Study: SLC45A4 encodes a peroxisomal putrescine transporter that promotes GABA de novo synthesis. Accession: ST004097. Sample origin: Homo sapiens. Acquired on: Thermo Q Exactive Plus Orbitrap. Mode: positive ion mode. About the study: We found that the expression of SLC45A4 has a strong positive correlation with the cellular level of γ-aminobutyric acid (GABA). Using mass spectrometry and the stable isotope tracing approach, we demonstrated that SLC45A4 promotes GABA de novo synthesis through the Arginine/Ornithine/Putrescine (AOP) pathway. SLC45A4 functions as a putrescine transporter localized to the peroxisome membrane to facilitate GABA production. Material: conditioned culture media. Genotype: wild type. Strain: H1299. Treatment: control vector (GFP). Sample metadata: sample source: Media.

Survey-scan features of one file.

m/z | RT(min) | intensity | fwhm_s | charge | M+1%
186.062 | 6.04 | 1.7e5 | 16 | - | -
143.057 | 6.04 | 6.8e4 | 10 | - | -
187.058 | 6.05 | 8.1e4 | 14 | - | -
176.005 | 6.05 | 5.8e4 | 8 | - | -
256.024 | 6.05 | 5.2e4 | 3 | - | -
73.029 | 6.05 | 4.7e4 | 46 | - | -
145.134 | 6.05 | 4.5e4 | 11 | - | -
178.994 | 6.05 | 6.5e4 | 47 | - | -
130.061 | 6.05 | 6.3e4 | 11 | - | -
169.002 | 6.05 | 4.7e4 | 7 | - | -
89.055 | 6.05 | 4.5e4 | 7 | - | -
162.076 | 6.06 | 5.3e4 | 9 | - | -
197.968 | 6.06 | 5.1e4 | 7 | - | -
194.154 | 6.06 | 4.7e4 | 5 | - | -
231.084 | 6.08 | 1.7e5 | 17 | - | -
249.050 | 6.08 | 7.4e4 | 6 | - | -
220.044 | 6.08 | 4.9e4 | 7 | - | -
182.978 | 6.08 | 1.3e5 | 3 | - | -
205.033 | 6.08 | 7.6e4 | 9 | - | -
254.005 | 6.08 | 7.1e4 | 3 | - | -
180.049 | 6.08 | 5.8e4 | 7 | - | -
230.989 | 6.08 | 4.7e4 | 2 | - | -
247.885 | 6.09 | 5.5e4 | 1 | - | -
459.305 | 6.09 | 4.6e4 | 2 | - | -
591.938 | 6.10 | 2.3e5 | 2 | 1 | 30
550.912 | 6.10 | 6.3e4 | 1 | - | -
78.956 | 6.10 | 6.1e4 | 6 | - | -
275.110 | 6.10 | 2.1e5 | 3 | - | -
319.137 | 6.10 | 1.4e5 | 2 | - | -
284.814 | 6.10 | 7.6e4 | 2 | - | -
286.943 | 6.10 | 5.6e4 | 3 | - | -
166.219 | 6.10 | 4.9e4 | 3 | - | -
120.967 | 6.11 | 2.9e5 | 6 | - | -
619.883 | 6.11 | 2.6e5 | 3 | - | -
144.928 | 6.11 | 2.5e5 | 4 | - | -
215.978 | 6.11 | 2.0e5 | 23 | - | -
239.947 | 6.11 | 8.1e4 | 3 | - | -
363.163 | 6.11 | 5.5e4 | 2 | - | -
319.896 | 6.11 | 4.7e4 | 1 | - | -
209.261 | 6.11 | 1.9e5 | 5 | - | -
204.227 | 6.11 | 1.8e5 | 4 | - | -
333.152 | 6.11 | 1.1e5 | 5 | - | -
526.884 | 6.11 | 9.6e4 | 2 | - | -
290.854 | 6.11 | 7.9e4 | 2 | - | -
227.187 | 6.11 | 6.5e4 | 27 | - | -
165.212 | 6.11 | 5.5e4 | 3 | - | -
358.919 | 6.12 | 1.2e5 | 3 | - | -
198.951 | 6.12 | 1.2e5 | 4 | - | -
224.882 | 6.12 | 1.2e5 | 4 | - | -
402.883 | 6.12 | 1.1e5 | 2 | - | -
313.257 | 6.12 | 8.8e4 | 56 | - | -
486.865 | 6.12 | 7.1e4 | 2 | - | -
241.116 | 6.12 | 1.8e5 | 4 | - | -
129.077 | 6.12 | 1.7e5 | 35 | - | -
302.974 | 6.12 | 1.6e5 | 4 | - | -
546.886 | 6.12 | 1.1e5 | 2 | - | -
287.147 | 6.12 | 1.1e5 | 5 | - | -
340.882 | 6.12 | 1.1e5 | 3 | - | -
157.084 | 6.12 | 1.1e5 | 5 | - | -
201.110 | 6.12 | 9.0e4 | 3 | - | -
464.883 | 6.12 | 8.1e4 | 2 | - | -
163.112 | 6.12 | 6.4e4 | 245 | - | -
139.012 | 6.13 | 2.9e5 | 2 | - | -
462.904 | 6.13 | 1.9e5 | 4 | - | -
400.904 | 6.13 | 1.8e5 | 4 | - | -
337.967 | 6.13 | 1.7e5 | 17 | - | -
524.904 | 6.13 | 1.6e5 | 2 | - | -
242.962 | 6.13 | 1.1e5 | 4 | - | -
245.137 | 6.13 | 9.8e4 | 5 | - | -
630.868 | 6.13 | 7.4e4 | 2 | - | -
177.135 | 6.13 | 2.7e5 | 2 | - | -
438.943 | 6.13 | 2.0e5 | 6 | - | -
172.058 | 6.13 | 1.7e5 | 2 | - | -
544.907 | 6.13 | 1.6e5 | 3 | - | -
321.981 | 6.13 | 1.6e5 | 10 | - | -
419.971 | 6.13 | 1.5e5 | 2 | - | -
212.936 | 6.13 | 1.3e5 | 4 | - | -
422.885 | 6.13 | 1.3e5 | 3 | - | -
628.888 | 6.13 | 1.1e5 | 2 | - | -
356.914 | 6.13 | 1.1e5 | 3 | - | -
519.969 | 6.13 | 1.0e5 | 2 | - | -
323.003 | 6.13 | 1.0e5 | 5 | - | -
216.129 | 6.13 | 1.0e5 | 4 | - | -
169.980 | 6.13 | 9.2e4 | 2 | - | -
289.162 | 6.13 | 8.3e4 | 4 | - | -
274.937 | 6.14 | 1.3e5 | 4 | - | -
197.090 | 6.14 | 1.3e5 | 3 | - | -
484.886 | 6.14 | 1.2e5 | 2 | - | -
177.039 | 6.14 | 1.2e5 | 2 | - | -
599.855 | 6.14 | 1.0e5 | 2 | - | -
648.892 | 6.14 | 1.0e5 | 2 | - | -
243.121 | 6.14 | 9.2e4 | 2 | - | -
377.215 | 6.14 | 9.0e4 | 2 | - | -
211.960 | 6.14 | 8.8e4 | 2 | - | -
303.142 | 6.14 | 6.5e4 | 3 | - | -
130.958 | 6.15 | 2.6e5 | 12 | - | -
321.950 | 6.15 | 2.2e5 | 4 | - | -
225.035 | 6.15 | 2.0e5 | 5 | - | -
331.210 | 6.15 | 1.7e5 | 15 | - | -
448.979 | 6.15 | 1.6e5 | 10 | - | -
281.958 | 6.15 | 1.4e5 | 5 | - | -
284.948 | 6.15 | 1.4e5 | 2 | - | -
285.056 | 6.15 | 1.3e5 | 5 | - | -
317.209 | 6.15 | 1.3e5 | 5 | - | -
242.100 | 6.15 | 1.3e5 | 4 | - | -
730.895 | 6.15 | 1.2e5 | 2 | - | -
790.917 | 6.15 | 1.1e5 | 3 | - | -
263.985 | 6.15 | 9.6e4 | 3 | - | -
228.121 | 6.15 | 9.6e4 | 3 | - | -
313.235 | 6.15 | 9.4e4 | 3 | - | -
128.907 | 6.15 | 9.3e4 | 4 | - | -
229.963 | 6.15 | 8.4e4 | 3 | - | -
269.136 | 6.15 | 2.8e5 | 2 | - | -
203.053 | 6.15 | 1.8e5 | 6 | - | -
528.960 | 6.15 | 1.8e5 | 3 | - | -
191.115 | 6.15 | 1.3e5 | 5 | - | -
286.126 | 6.15 | 1.3e5 | 4 | - | -
299.009 | 6.15 | 1.0e5 | 3 | - | -
237.968 | 6.15 | 9.6e4 | 5 | - | -
135.003 | 6.16 | 2.5e5 | 11 | - | -
147.998 | 6.16 | 2.2e5 | 6 | - | -
385.210 | 6.16 | 1.3e5 | 2 | - | -
308.933 | 6.16 | 9.5e4 | 4 | - | -
520.921 | 6.16 | 8.7e4 | 3 | - | -
438.917 | 6.16 | 2.0e5 | 2 | - | -
574.911 | 6.16 | 2.0e5 | 2 | - | -
256.988 | 6.16 | 1.8e5 | 4 | - | -
225.205 | 6.16 | 1.4e5 | 2 | - | -
262.135 | 6.16 | 1.4e5 | 17 | - | -
668.894 | 6.16 | 1.3e5 | 3 | - | -
440.949 | 6.16 | 1.3e5 | 9 | - | -
493.014 | 6.16 | 1.1e5 | 3 | - | -
532.952 | 6.16 | 1.1e5 | 4 | - | -
526.933 | 6.16 | 7.8e4 | 2 | - | -
727.936 | 6.17 | 1.6e5 | 3 | - | -
285.142 | 6.17 | 1.2e5 | 5 | - | -
332.184 | 6.17 | 9.9e4 | 3 | - | -
458.971 | 6.17 | 1.8e5 | 6 | - | -
244.910 | 6.17 | 1.6e5 | 11 | - | -
386.078 | 6.17 | 1.3e5 | 5 | - | -
123.003 | 6.17 | 1.3e5 | 3 | - | -
120.988 | 6.17 | 1.2e5 | 3 | - | -
797.460 | 6.18 | 2.5e5 | 4 | - | -
354.009 | 6.18 | 2.0e5 | 7 | - | -
518.990 | 6.18 | 1.8e5 | 7 | - | -
826.481 | 6.18 | 1.7e5 | 3 | - | -
187.045 | 6.18 | 1.6e5 | 6 | - | -
852.966 | 6.18 | 1.6e5 | 5 | - | -
168.147 | 6.18 | 1.6e5 | 5 | - | -
527.995 | 6.18 | 1.6e5 | 4 | - | -
427.992 | 6.18 | 1.5e5 | 7 | - | -
707.945 | 6.18 | 1.4e5 | 6 | - | -
169.980 | 6.18 | 1.3e5 | 9 | - | -
649.965 | 6.18 | 1.0e5 | 2 | - | -
820.920 | 6.18 | 2.9e5 | 5 | - | -
568.995 | 6.18 | 2.7e5 | 2 | - | -
510.938 | 6.18 | 2.7e5 | 7 | 2 | 44
189.970 | 6.18 | 2.2e5 | 12 | - | -
813.999 | 6.18 | 2.2e5 | 3 | - | -
132.003 | 6.18 | 2.2e5 | 10 | - | -
642.985 | 6.18 | 2.1e5 | 4 | - | -
674.943 | 6.18 | 2.0e5 | 5 | - | -
809.939 | 6.18 | 2.0e5 | 5 | - | -
732.497 | 6.18 | 1.9e5 | 4 | - | -
650.997 | 6.18 | 1.8e5 | 3 | - | -
683.987 | 6.18 | 1.7e5 | 4 | - | -
850.443 | 6.18 | 1.7e5 | 5 | - | -
960.964 | 6.18 | 1.7e5 | 3 | - | -
911.006 | 6.18 | 1.6e5 | 4 | - | -
326.913 | 6.18 | 1.6e5 | 7 | - | -
748.005 | 6.18 | 1.5e5 | 4 | - | -
867.482 | 6.18 | 1.4e5 | 3 | - | -
520.483 | 6.18 | 1.3e5 | 4 | - | -
147.016 | 6.18 | 1.3e5 | 7 | - | -
745.614 | 6.18 | 1.3e5 | 8 | - | -
433.293 | 6.18 | 1.1e5 | 2 | - | -
690.939 | 6.18 | 1.0e5 | 3 | - | -
176.128 | 6.18 | 9.3e4 | 2 | - | -
779.919 | 6.19 | 2.4e5 | 7 | - | -
931.944 | 6.19 | 2.2e5 | 5 | - | -
768.439 | 6.19 | 2.2e5 | 4 | - | -
686.436 | 6.19 | 2.1e5 | 6 | - | -
435.989 | 6.19 | 1.7e5 | 5 | - | -
246.951 | 6.19 | 1.7e5 | 8 | - | -
289.126 | 6.19 | 1.6e5 | 24 | - | -
666.002 | 6.19 | 1.5e5 | 6 | - | -
951.966 | 6.19 | 1.3e5 | 3 | - | -
304.008 | 6.19 | 1.3e5 | 8 | - | -
604.955 | 6.19 | 1.1e5 | 6 | - | -
329.168 | 6.19 | 1.0e5 | 9 | - | -
756.458 | 6.19 | 2.8e5 | 5 | - | -
348.896 | 6.19 | 2.4e5 | 8 | - | -
252.981 | 6.19 | 2.2e5 | 7 | - | -
656.914 | 6.19 | 2.1e5 | 7 | - | -
353.976 | 6.19 | 1.8e5 | 9 | - | -
672.997 | 6.19 | 1.6e5 | 7 | - | -
682.973 | 6.19 | 1.6e5 | 3 | - | -
492.908 | 6.19 | 1.6e5 | 6 | - | -
104.009 | 6.19 | 1.4e5 | 10 | - | -
879.463 | 6.19 | 1.4e5 | 4 | - | -
773.498 | 6.19 | 1.3e5 | 2 | - | -
481.429 | 6.19 | 1.0e5 | 3 | - | -
920.463 | 6.19 | 9.6e4 | 3 | - | -
715.457 | 6.20 | 2.8e5 | 5 | 2 | 55
613.964 | 6.20 | 2.7e5 | 4 | - | -
638.012 | 6.20 | 2.6e5 | 3 | - | -
861.921 | 6.20 | 2.6e5 | 4 | - | -
502.972 | 6.20 | 2.5e5 | 8 | - | -
379.992 | 6.20 | 2.4e5 | 10 | - | -
490.962 | 6.20 | 2.4e5 | 5 | - | -
569.969 | 6.20 | 2.3e5 | 5 | - | -
810.918 | 6.20 | 2.1e5 | 6 | - | -
654.967 | 6.20 | 1.9e5 | 6 | - | -
408.960 | 6.20 | 1.8e5 | 8 | - | -
206.040 | 6.20 | 1.5e5 | 5 | - | -
720.016 | 6.20 | 1.4e5 | 3 | - | -
739.418 | 6.20 | 1.4e5 | 2 | - | -
522.951 | 6.20 | 1.3e5 | 4 | - | -
724.989 | 6.20 | 1.3e5 | 2 | - | -
198.951 | 6.20 | 1.3e5 | 16 | - | -
162.951 | 6.20 | 1.0e5 | 10 | - | -
624.955 | 6.20 | 1.0e5 | 5 | - | -
592.940 | 6.20 | 2.8e5 | 4 | - | -
580.958 | 6.20 | 2.7e5 | 3 | - | -
919.963 | 6.20 | 2.5e5 | 5 | - | -
601.983 | 6.20 | 2.3e5 | 5 | - | -
660.964 | 6.20 | 2.3e5 | 7 | - | -
266.892 | 6.20 | 2.3e5 | 15 | - | -
907.981 | 6.20 | 2.3e5 | 2 | - | -
393.210 | 6.20 | 2.2e5 | 14 | - | -
952.942 | 6.20 | 2.2e5 | 7 | - | -
870.939 | 6.20 | 2.1e5 | 7 | - | -
695.967 | 6.20 | 2.1e5 | 4 | - | -
666.947 | 6.20 | 1.9e5 | 6 | - | -
301.141 | 6.20 | 1.3e5 | 12 | - | -
690.968 | 6.20 | 1.2e5 | 8 | - | -
686.925 | 6.21 | 2.8e5 | 4 | - | -
240.967 | 6.21 | 2.8e5 | 7 | - | -
80.949 | 6.21 | 2.7e5 | 11 | - | -
107.967 | 6.21 | 2.6e5 | 18 | - | -
829.004 | 6.21 | 2.5e5 | 4 | - | -
583.999 | 6.21 | 2.1e5 | 5 | - | -
461.995 | 6.21 | 2.0e5 | 7 | - | -
350.794 | 6.21 | 2.0e5 | 8 | - | -
528.479 | 6.21 | 1.9e5 | 2 | - | -
139.988 | 6.21 | 1.7e5 | 3 | - | -
739.907 | 6.21 | 1.7e5 | 4 | - | -
284.994 | 6.21 | 1.6e5 | 9 | - | -
306.884 | 6.21 | 1.4e5 | 7 | - | -
748.949 | 6.21 | 1.4e5 | 3 | - | -
765.991 | 6.21 | 1.2e5 | 2 | - | -
411.010 | 6.21 | 2.0e5 | 13 | - | -
148.023 | 6.21 | 1.9e5 | 8 | - | -
777.971 | 6.21 | 1.3e5 | 3 | - | -
785.480 | 6.22 | 2.8e5 | 4 | - | -
551.452 | 6.22 | 2.6e5 | 7 | - | -
727.439 | 6.22 | 2.4e5 | 4 | - | -
604.923 | 6.22 | 2.2e5 | 9 | - | -
498.990 | 6.22 | 2.1e5 | 8 | - | -
272.006 | 6.22 | 2.1e5 | 8 | - | -
705.956 | 6.22 | 1.8e5 | 6 | - | -
809.440 | 6.22 | 1.8e5 | 5 | - | -
584.945 | 6.22 | 1.6e5 | 5 | - | -
493.013 | 6.22 | 1.4e5 | 6 | - | -
698.906 | 6.22 | 1.4e5 | 3 | - | -
625.944 | 6.22 | 1.1e5 | 3 | - | -
531.962 | 6.22 | 2.7e5 | 6 | - | -
770.963 | 6.22 | 2.6e5 | 5 | - | -
416.987 | 6.22 | 2.3e5 | 7 | - | -
789.948 | 6.22 | 1.8e5 | 4 | - | -
377.946 | 6.22 | 1.8e5 | 9 | - | -
326.957 | 6.22 | 1.8e5 | 7 | - | -
363.961 | 6.22 | 1.8e5 | 13 | - | -
633.943 | 6.22 | 1.6e5 | 5 | - | -
727.928 | 6.22 | 1.6e5 | 3 | - | -
599.993 | 6.22 | 1.6e5 | 7 | - | -
437.236 | 6.22 | 1.4e5 | 12 | - | -
632.928 | 6.22 | 1.3e5 | 5 | - | -
272.186 | 6.22 | 1.0e5 | 3 | - | -
608.966 | 6.23 | 2.5e5 | 10 | - | -
832.900 | 6.23 | 2.3e5 | 7 | - | -
222.071 | 6.23 | 2.2e5 | 6 | - | -
582.274 | 6.23 | 2.1e5 | 8 | - | -
482.906 | 6.23 | 2.0e5 | 10 | - | -
465.208 | 6.23 | 2.0e5 | 15 | - | -
543.999 | 6.23 | 1.6e5 | 7 | - | -
82.027 | 6.23 | 1.6e5 | 11 | - | -
212.005 | 6.23 | 1.4e5 | 10 | - | -
580.994 | 6.23 | 1.3e5 | 5 | - | -
555.000 | 6.23 | 1.2e5 | 3 | - | -
626.001 | 6.23 | 1.1e5 | 3 | - | -
191.115 | 6.23 | 1.1e5 | 4 | - | -
228.992 | 6.23 | 2.8e5 | 7 | - | -
697.914 | 6.23 | 2.2e5 | 2 | - | -
533.910 | 6.23 | 2.0e5 | 9 | - | -
351.214 | 6.23 | 1.8e5 | 3 | - | -
604.434 | 6.23 | 1.6e5 | 4 | - | -
872.918 | 6.23 | 1.6e5 | 9 | - | -
313.235 | 6.23 | 1.3e5 | 10 | - | -
308.991 | 6.23 | 1.2e5 | 2 | - | -
590.994 | 6.24 | 2.9e5 | 9 | - | -
646.913 | 6.24 | 2.6e5 | 7 | - | -
564.910 | 6.24 | 2.0e5 | 9 | - | -
338.108 | 6.24 | 2.0e5 | 12 | - | -
271.981 | 6.24 | 1.9e5 | 8 | - | -
481.917 | 6.24 | 1.5e5 | 5 | - | -
750.897 | 6.24 | 1.5e5 | 2 | - | -
286.126 | 6.24 | 1.3e5 | 8 | - | -
284.948 | 6.24 | 1.3e5 | 9 | - | -
614.955 | 6.24 | 1.3e5 | 9 | - | -
385.210 | 6.24 | 1.2e5 | 5 | - | -
306.160 | 6.24 | 1.1e5 | 8 | - | -
358.945 | 6.24 | 2.1e5 | 11 | - | -
615.912 | 6.24 | 2.1e5 | 6 | - | -
156.042 | 6.24 | 1.8e5 | 2 | - | -
225.035 | 6.24 | 1.4e5 | 2 | - | -
197.090 | 6.24 | 1.3e5 | 5 | - | -
602.949 | 6.25 | 2.3e5 | 10 | - | -
628.886 | 6.25 | 1.9e5 | 3 | - | -
259.115 | 6.25 | 1.8e5 | 10 | - | -
277.089 | 6.25 | 1.3e5 | 2 | - | -
792.892 | 6.25 | 1.2e5 | 3 | - | -
360.925 | 6.25 | 1.0e5 | 7 | - | -
308.933 | 6.25 | 9.5e4 | 6 | - | -
445.964 | 6.25 | 9.0e4 | 3 | - | -
189.074 | 6.25 | 2.0e5 | 6 | - | -
528.961 | 6.25 | 1.5e5 | 5 | - | -
790.915 | 6.25 | 1.4e5 | 2 | - | -
366.951 | 6.25 | 1.2e5 | 4 | - | -
520.922 | 6.25 | 1.1e5 | 4 | - | -
626.910 | 6.26 | 2.4e5 | 11 | - | -
438.917 | 6.26 | 2.0e5 | 5 | - | -
586.891 | 6.26 | 1.5e5 | 9 | - | -
237.968 | 6.26 | 1.4e5 | 11 | - | -
399.178 | 6.26 | 1.3e5 | 2 | - | -
532.953 | 6.26 | 1.2e5 | 4 | - | -
730.895 | 6.26 | 1.1e5 | 3 | - | -
519.969 | 6.26 | 1.0e5 | 4 | - | -
223.009 | 6.26 | 9.4e4 | 16 | - | -
157.084 | 6.26 | 1.1e5 | 9 | - | -
377.179 | 6.26 | 6.8e4 | 9 | - | -
522.925 | 6.27 | 2.9e5 | 9 | - | -
544.907 | 6.27 | 1.9e5 | 8 | - | -
177.038 | 6.27 | 1.5e5 | 5 | - | -
648.892 | 6.27 | 1.2e5 | 4 | - | -
82.946 | 6.27 | 8.1e4 | 3 | - | -
393.298 | 6.27 | 2.5e5 | 9 | - | -
177.135 | 6.27 | 2.4e5 | 4 | - | -
400.904 | 6.27 | 2.2e5 | 8 | - | -
708.913 | 6.27 | 1.7e5 | 10 | - | -
203.934 | 6.27 | 1.6e5 | 82 | - | -
422.885 | 6.27 | 1.3e5 | 8 | - | -
287.146 | 6.27 | 1.3e5 | 6 | - | -
120.988 | 6.27 | 1.1e5 | 7 | - | -
133.080 | 6.27 | 1.1e5 | 876 | - | -
269.209 | 6.27 | 9.1e4 | 6 | - | -
484.886 | 6.27 | 8.8e4 | 6 | - | -
105.061 | 6.27 | 8.6e4 | 3 | - | -
333.188 | 6.27 | 7.7e4 | 8 | - | -
317.209 | 6.28 | 1.5e5 | 7 | - | -
295.935 | 6.28 | 7.8e4 | 7 | - | -
442.928 | 6.28 | 7.7e4 | 5 | - | -
231.121 | 6.28 | 7.6e4 | 4 | - | -
303.142 | 6.28 | 7.1e4 | 7 | - | -
144.928 | 6.28 | 1.6e5 | 18 | - | -
242.100 | 6.28 | 1.2e5 | 7 | - | -
289.162 | 6.28 | 1.0e5 | 4 | - | -
233.100 | 6.29 | 1.9e5 | 12 | - | -
245.136 | 6.29 | 1.5e5 | 7 | - | -
281.958 | 6.29 | 1.3e5 | 9 | - | -
187.094 | 6.29 | 6.0e4 | 3 | - | -
171.063 | 6.29 | 2.8e5 | 4 | - | -
212.936 | 6.29 | 1.6e5 | 7 | - | -
155.964 | 6.30 | 1.9e5 | 22 | - | -
172.058 | 6.30 | 1.6e5 | 8 | - | -
328.893 | 6.30 | 5.7e4 | 4 | - | -
241.116 | 6.30 | 1.9e5 | 7 | - | -
546.886 | 6.30 | 1.6e5 | 7 | - | -
356.914 | 6.30 | 1.5e5 | 6 | - | -
263.985 | 6.30 | 1.1e5 | 10 | - | -
630.868 | 6.30 | 1.1e5 | 5 | - | -
228.121 | 6.30 | 1.1e5 | 4 | - | -
243.121 | 6.30 | 1.0e5 | 6 | - | -
227.187 | 6.30 | 8.1e4 | 4 | - | -
205.059 | 6.30 | 6.4e4 | 3 | - | -
199.094 | 6.30 | 5.7e4 | 6 | - | -
462.904 | 6.31 | 2.0e5 | 7 | - | -
524.905 | 6.31 | 1.8e5 | 8 | - | -
358.919 | 6.31 | 1.7e5 | 7 | - | -
274.936 | 6.31 | 1.7e5 | 11 | - | -
486.865 | 6.31 | 1.1e5 | 6 | - | -
229.068 | 6.31 | 8.2e4 | 5 | - | -
608.886 | 6.31 | 6.7e4 | 3 | - | -
424.865 | 6.31 | 6.0e4 | 5 | - | -
147.016 | 6.31 | 5.5e4 | 1 | - | -
553.320 | 6.31 | 4.7e4 | 3 | - | -
252.929 | 6.31 | 1.5e5 | 7 | - | -
632.847 | 6.32 | 6.5e4 | 7 | - | -
319.896 | 6.32 | 5.5e4 | 8 | - | -
405.186 | 6.32 | 4.8e4 | 4 | - | -
